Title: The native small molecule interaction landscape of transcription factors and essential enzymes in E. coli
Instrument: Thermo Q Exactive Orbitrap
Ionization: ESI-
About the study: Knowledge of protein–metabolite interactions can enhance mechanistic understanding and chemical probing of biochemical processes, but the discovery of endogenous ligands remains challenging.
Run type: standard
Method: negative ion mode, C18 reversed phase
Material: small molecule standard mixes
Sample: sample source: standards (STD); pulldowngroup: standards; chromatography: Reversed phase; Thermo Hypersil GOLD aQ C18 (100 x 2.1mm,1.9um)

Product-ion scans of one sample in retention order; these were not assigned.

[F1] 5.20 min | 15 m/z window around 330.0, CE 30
s >20%: 325.184 / 183.011 / 326.187 | m 5-20%: 184.017 / 327.253 | w <5%: 327.184 / 96.958 / 309.241 / 283.078 / 59.012 / 216.008 / 210.904

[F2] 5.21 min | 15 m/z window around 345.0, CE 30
s >20%: 339.199 / 183.011 / 340.204 | m 5-20%: 134.036 / 180.965 / 146.960 / 57.033 / 310.925 / 91.762 / 184.016 / 96.959 / 214.910 / 59.012 / 277.144 / 127.111 / 121.028 / 341.142 / 87.007 / 208.960 / 148.956 / 113.059 / 174.954 | w <5%: 324.940 / 118.965 / 136.932 / 114.594 / 120.960 / 55.530 / 57.090 / 50.084

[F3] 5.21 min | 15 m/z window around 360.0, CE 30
s >20%: 134.036 / 196.943 / 146.960 / 149.060 / 224.938 / 194.075 / 57.033 / 264.900 / 236.906 / 326.900 / 173.060 / 91.756 / 158.036 / 310.923 / 83.049 / 79.956 / 97.065 / 323.296 / 183.011 | m 5-20%: 353.272 / 349.276 / 87.007 / 59.013 / 355.283 / 136.931 / 312.603 / 61.987 / 70.022 / 147.092 / 196.182 / 64.121 / 78.387 / 119.897

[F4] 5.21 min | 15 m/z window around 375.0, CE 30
s >20%: 146.960 / 174.955 / 311.169 / 210.072 / 57.033 / 59.012 / 97.064 / 264.901 / 373.185 / 326.901 / 371.319 | m 5-20%: 196.943 / 87.007 / 91.755 / 308.891 / 236.906 / 295.456 / 118.965 / 204.768 / 250.344 / 285.104 / 344.231 / 182.422 / 83.049 / 63.424

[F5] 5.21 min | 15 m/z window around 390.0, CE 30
s >20%: 325.185 / 87.007 / 174.955 / 57.033 / 73.028 / 146.960 / 236.905 / 59.013 / 115.920 / 71.013 / 142.924 / 256.910 / 183.012 / 97.337 / 90.932 / 338.536 / 66.659 / 62.529 / 50.490

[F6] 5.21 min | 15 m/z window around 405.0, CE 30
s >20%: 259.086 / 146.960 / 339.201 / 80.964 / 229.076 / 174.955 / 118.965 / 138.927 / 87.007 / 57.033 / 390.254 / 368.154 / 97.165 / 286.668 / 97.064 / 97.785 / 73.187 / 264.899 / 231.094 / 68.558 / 180.965 / 82.848 / 60.271 / 73.028 | m 5-20%: 53.638 / 80.113

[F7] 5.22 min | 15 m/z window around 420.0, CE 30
s >20%: 174.955 / 146.960 / 264.901 / 397.124 / 280.897 / 91.756 / 164.927 / 87.007 / 177.902 / 326.901 / 389.252 / 254.873 / 176.895 / 115.920 / 57.033 / 97.065 / 158.977 / 221.729 / 98.846 / 80.150 / 130.982 / 338.925 / 134.035 / 320.036 / 130.719 / 73.028 / 113.060 | m 5-20%: 61.189 / 65.734 / 79.866 / 64.390 / 52.808 / 74.779 / 50.013

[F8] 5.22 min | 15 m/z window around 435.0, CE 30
s >20%: 174.955 / 146.960 | m 5-20%: 311.168 / 87.007 / 264.901 / 196.943 / 266.935 / 180.965 / 164.927 / 57.033 / 115.920 / 388.709 / 269.167 / 189.091 / 62.248 / 130.973 / 59.012 / 176.006 / 197.491 / 118.275 / 69.680 / 246.444 / 97.648

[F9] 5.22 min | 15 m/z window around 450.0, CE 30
s >20%: 146.960 / 174.955 / 57.033 / 407.265 / 196.943 / 264.902 / 59.012 / 390.816 / 79.330 / 99.044 / 395.555 / 126.568 / 212.615 / 325.185 / 73.028 / 243.660 / 50.567 / 95.339 / 83.579 / 55.163 / 62.874 / 64.472 / 61.113

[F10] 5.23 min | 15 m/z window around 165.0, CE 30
s >20%: 68.994 / 116.927 / 136.931 | m 5-20%: 130.982 / 102.987 / 142.924 / 163.839 / 118.965 / 132.980 / 117.927 / 160.934 / 138.928 | w <5%: 108.936 / 104.985 / 116.049 / 115.075 / 147.044 / 162.839

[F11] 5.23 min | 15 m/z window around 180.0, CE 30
s >20%: 146.960 / 118.965 | m 5-20%: 174.955 / 154.946 / 177.018 / 116.927 | w <5%: 147.964 / 150.953

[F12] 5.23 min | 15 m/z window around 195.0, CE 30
s >20%: 139.112 / 58.993 / 61.987 / 168.962 / 99.924 / 183.102 / 142.924 / 135.044 / 194.904 / 177.902 / 170.936 / 160.841 / 155.107 / 150.914 / 162.838 | m 5-20%: 115.919 / 57.033 / 154.946 / 191.107 / 143.932 / 129.054 / 144.865 / 190.019 / 182.978 / 176.894 / 191.014 / 57.997 / 169.962 / 59.013 / 125.096 / 120.044 / 140.930 / 193.015 / 140.116 / 110.000 / 58.587
